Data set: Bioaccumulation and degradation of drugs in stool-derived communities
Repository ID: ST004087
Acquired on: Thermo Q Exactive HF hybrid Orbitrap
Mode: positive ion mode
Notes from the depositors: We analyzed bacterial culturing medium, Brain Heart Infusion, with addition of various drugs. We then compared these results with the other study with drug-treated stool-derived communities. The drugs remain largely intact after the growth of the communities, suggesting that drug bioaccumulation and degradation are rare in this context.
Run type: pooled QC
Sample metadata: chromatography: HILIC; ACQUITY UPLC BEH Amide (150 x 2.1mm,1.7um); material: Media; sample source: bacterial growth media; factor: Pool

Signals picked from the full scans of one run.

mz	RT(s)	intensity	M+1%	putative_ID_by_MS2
338.2117	46	1.6e7	24	lobeline, C22H27NO2 [M+H]+
98.0604	47	5.8e6	6
182.1289	47	5.5e6	11
179.1544	47	1.2e7	11
314.2076	47	9.5e6	14	C15H28N3O4+
326.2481	48	1.4e7	24	tolterodine, C22H31NO [M+H]+
302.2481	48	3.1e7	23	C20H31NO [M+H]+
182.9853	48	2.6e7	5
281.2014	49	2.7e7	19	imipramine, C19H24N2 [M+H]+
140.0707	49	8.4e6	7	C7H10NO2+
415.1453	49	3.2e7	18	C17H21F6N2O3+
319.1032	49	1.8e7	18
213.1387	49	7.6e6	13	C14H17N2+
141.9587	49	6.5e6	-
185.0970	49	5.6e6	8
165.1388	50	2.0e7	10	C10H17N2+
132.1021	50	1.0e7	-	C6H14NO2+
191.1543	50	7.7e6	15	C12H19N2+
386.2553	50	2.7e7	22	buspirone, C21H31N5O2 [M+H]+
102.1281	50	9.5e6	-	C6H16N+
293.1133	50	6.5e6	-
74.0969	50	6.3e6	-
308.1858	51	1.6e7	18	Buflomedil, C17H25NO4 [M+H]+
384.1743	51	3.1e7	23	Quetiapine, C21H25N3O2S [M+H]+
199.1231	51	7.8e6	13	C13H15N2+
157.0973	51	5.2e6	9	C7H13N2O2+
298.0970	53	8.6e7	11	5'-methylthioadenosine, C11H15N5O3S [M+H]+
228.1345	53	5.4e7	11
151.1231	53	2.8e7	9	C9H15N2+
278.2117	53	2.7e7	18	C17H28NO2+
211.1079	53	1.1e7	10	C10H15N2O3+
124.0871	54	7.3e6	-	C6H10N3+
264.1961	55	2.8e7	17
272.2011	55	2.3e7	18	Dextromethorphan, C18H25NO [M+H]+
340.2387	55	5.2e7	22	disopyramide, C21H29N3O [M+H]+
275.1312	55	3.4e7	-	chlorpheniramine, C16H19ClN2 [M+H]+
277.1283	55	1.1e7	16
243.1342	55	8.0e6	11	C11H19N2O4+
262.1189	55	5.8e6	17	C13H16N3O3+
291.1261	55	2.9e7	16	carbinoxamine, C16H19ClN2O [M+H]+
185.1075	56	9.6e6	13	C12H13N2+
260.2012	56	5.1e7	17	C17H25NO [M+H]+
267.1858	56	3.8e7	21	desipramine, C18H22N2 [M+H]+
259.0402	56	2.6e7	10	C11H12Cl2N2O [M+H]+
308.2222	56	1.6e7	18
379.1242	56	7.6e6	17	mefloquine, C17H16F6N2O [M+H]+
124.0872	56	6.7e6	-	C6H10N3+
61.0402	57	5.5e6	-
132.1021	57	1.2e7	-	C6H14NO2+
186.0762	57	5.7e6	9	C8H12NO4+
79.0217	58	1.2e8	-
201.1388	58	3.2e7	14	tetrahydrozoline, C13H16N2 [M+H]+
220.1181	58	5.5e7	9	pantothenic acid, C9H17NO5 [M+H]+
225.1235	59	1.2e7	-	C11H17N2O3+
300.1476	59	3.8e7	13	Metoclopramide, C14H22ClN3O2 [M+H]+
370.1799	60	4.7e7	17	Amisulpride, C17H27N3O4S [M+H]+
242.1501	60	6.3e7	9
247.1807	60	4.0e7	15
199.1079	60	3.2e7	9	C9H15N2O3+
264.1321	60	6.7e6	13
86.0969	60	5.4e6	-
132.1021	61	1.9e7	-	C6H14NO2+
411.2605	61	1.9e7	22	C20H35N4O5+
211.1232	62	3.3e7	16	C14H14N2 [M+H]+
185.0922	62	1.2e7	7	C8H13N2O3+
175.1079	62	1.1e7	8
79.0217	62	7.8e7	-
249.0904	62	2.4e7	12
276.1345	62	7.0e6	17	C14H18N3O3+
214.1187	63	1.0e7	-	C9H16N3O3+
230.0248	63	2.2e7	9
330.2026	63	9.8e6	-	C15H28N3O5+
427.2555	63	6.5e6	22	C20H35N4O6+
124.0395	63	3.0e7	6	C6H6NO2+
102.1281	63	1.1e7	-	C6H16N+
748.4847	65	5.6e6	38
246.0910	65	5.2e6	-	C9H16N3O3S+
227.1028	65	4.0e7	10
308.2222	65	1.6e7	17
266.1654	65	1.4e7	-	Mirtazapine, C17H19N3 [M+H]+
138.0915	65	1.3e7	-	C8H12NO+
140.0820	65	7.8e6	5	C6H10N3O+
209.0922	65	7.6e6	-	C10H13N2O3+
379.1243	65	6.5e6	18	mefloquine, C17H16F6N2O [M+H]+
150.0775	65	6.2e6	-
88.1125	65	6.0e6	-
442.1469	66	1.2e7	21	Dofetilide, C19H27N3O5S2 [M+H]+
124.0871	67	8.2e6	-	C6H10N3+
212.1031	68	5.6e7	10	C9H14N3O3+
195.0766	68	2.1e7	-	C9H11N2O3+
170.0813	68	1.7e7	9	C8H12NO3+
178.1340	68	8.8e6	11	C10H16N3+
226.1187	70	1.5e7	12	C10H16N3O3+
546.2703	70	9.7e6	32
184.1082	70	9.0e6	9	C8H14N3O2+
123.0919	71	6.3e6	-	C7H11N2+
245.0956	72	5.7e7	11	C10H17N2O3S+
137.1075	72	3.8e7	-	C8H13N2+
138.0915	72	1.7e7	8	C8H12NO+
181.0972	72	8.0e6	8	C9H13N2O2+
290.1534	72	6.4e6	14	C12H24N3O3S+
132.1021	73	1.1e7	-
124.0871	73	1.0e7	-	C6H10N3+
242.0805	73	9.6e6	8
149.1075	73	7.4e6	12	C9H13N2+
88.1125	73	6.9e6	-
79.0217	74	5.7e7	-
276.1345	75	3.9e7	15	C14H18N3O3+
228.1344	75	7.3e6	-	C10H18N3O3+
124.0871	75	1.1e7	-	C6H10N3+
314.1057	76	1.2e7	17
206.1025	77	1.0e7	8	C8H16NO5+
147.0765	77	7.3e6	6
86.0605	77	8.3e6	5	C4H8NO+
79.0217	78	4.5e7	-
79.0218	80	4.0e7	-
258.1855	80	2.0e7	18	Dextrorphan, C17H23NO [M+H]+
167.1180	82	5.3e6	9	C9H15N2O+
123.0919	82	2.8e7	7	C7H11N2+
132.1021	82	1.1e7	-
124.0871	84	1.1e7	-	C6H10N3+
135.0918	84	6.5e6	9
227.1028	84	2.3e7	11
304.1546	84	2.2e7	19	C17H22NO4+
427.2555	84	6.7e6	22	C20H35N4O6+
79.0218	86	2.9e7	-
297.1964	86	2.6e7	19	Palonosetron, C19H24N2O [M+H]+
180.1748	86	1.3e7	13	Memantine, C12H21N [M+H]+
88.1125	87	6.8e6	-	C5H14N+
212.1031	87	6.0e7	9	C9H14N3O3+
290.1753	87	3.2e7	19	C17H24NO3+
313.2025	87	2.2e7	19	Granisetron, C18H24N4O [M+H]+
158.0813	88	2.7e7	7	C7H12NO3+
124.0872	88	1.1e7	-	C6H10N3+
132.1021	88	1.0e7	-
198.1854	88	9.0e6	-
132.1021	90	9.9e6	-
88.1125	92	1.1e7	-	C5H14N+
184.0640	93	2.6e7	5	C5H14NO4S+
296.1431	93	3.4e7	15	sumatriptan, C14H21N3O2S [M+H]+
245.0957	93	3.0e7	11	C10H17N2O3S+
124.0872	93	1.4e7	7	C6H10N3+
105.0702	93	8.7e6	-	C8H9+
88.1125	94	1.5e7	6	C5H14N+
226.1188	94	1.3e7	10	C10H16N3O3+
79.0217	95	3.2e7	-
295.1556	95	1.5e7	17	alosetron, C17H18N4O [M+H]+
196.1698	96	2.1e7	-	C12H22NO+
109.0764	96	1.8e7	6	C6H9N2+
328.1869	97	7.5e6	17	C15H26N3O5+
136.0618	97	3.4e8	5	C5H6N5+
337.2124	98	3.4e7	18	Acebutolol, C18H28N2O4 [M+H]+
137.0652	98	1.9e7	2
137.0589	98	6.7e6	-
378.1886	99	8.7e6	17
485.2610	99	6.4e6	25
243.1341	99	4.8e7	11
105.0702	99	2.6e7	9	C8H9+
122.0966	99	2.4e7	9	C8H12N+
194.1653	99	6.1e6	14
153.1023	99	5.6e6	9	C8H13N2O+
79.0217	100	3.0e7	-
186.0874	100	5.2e6	7	C7H12N3O3+
310.1318	101	2.0e7	14	Zacopride, C15H20ClN3O2 [M+H]+
219.0799	101	1.5e7	8	C8H15N2O3S+
272.1004	101	9.8e6	9
100.1124	101	7.9e6	6	C6H14N+
137.0459	102	1.9e8	5
74.0969	102	5.5e6	-
164.0820	102	2.4e7	10	C8H10N3O+
206.1024	102	9.6e6	-	C8H16NO5+
404.1429	103	2.9e7	16
313.1483	103	3.7e7	18	C17H21N4S+
200.1031	103	8.0e6	10	C8H14N3O3+
268.1042	103	4.5e8	11
102.1281	103	1.3e7	8	C6H16N+
250.1049	103	9.9e6	8
95.0607	103	6.3e6	-
288.1708	104	4.4e7	16	Zolmitriptan, C16H21N3O2 [M+H]+
88.1125	104	7.2e6	-
114.0664	105	1.3e9	0	C4H8N3O+
227.1252	105	2.7e8	8
115.0698	105	5.6e7	2
214.0898	105	4.1e7	-
115.0635	105	1.5e7	5
95.0608	105	1.4e7	6
117.0853	105	8.2e6	6
228.1223	105	5.7e6	-
129.1024	106	1.1e7	9	C6H13N2O+
172.1194	106	6.4e6	-	C6H14N5O+
84.0812	106	9.4e6	8	C5H10N+
86.0969	106	9.2e6	8
332.1211	107	2.6e7	11	C12H22N5O2S2+
79.0217	107	1.7e7	-
84.0812	107	1.1e7	7	C5H10N+
132.1021	107	1.0e7	-	C6H14NO2+
113.1638	108	2.1e7	5
167.0929	108	8.7e6	10
104.1073	109	2.3e9	0	C5H14NO [M]+
105.1106	109	1.3e8	2
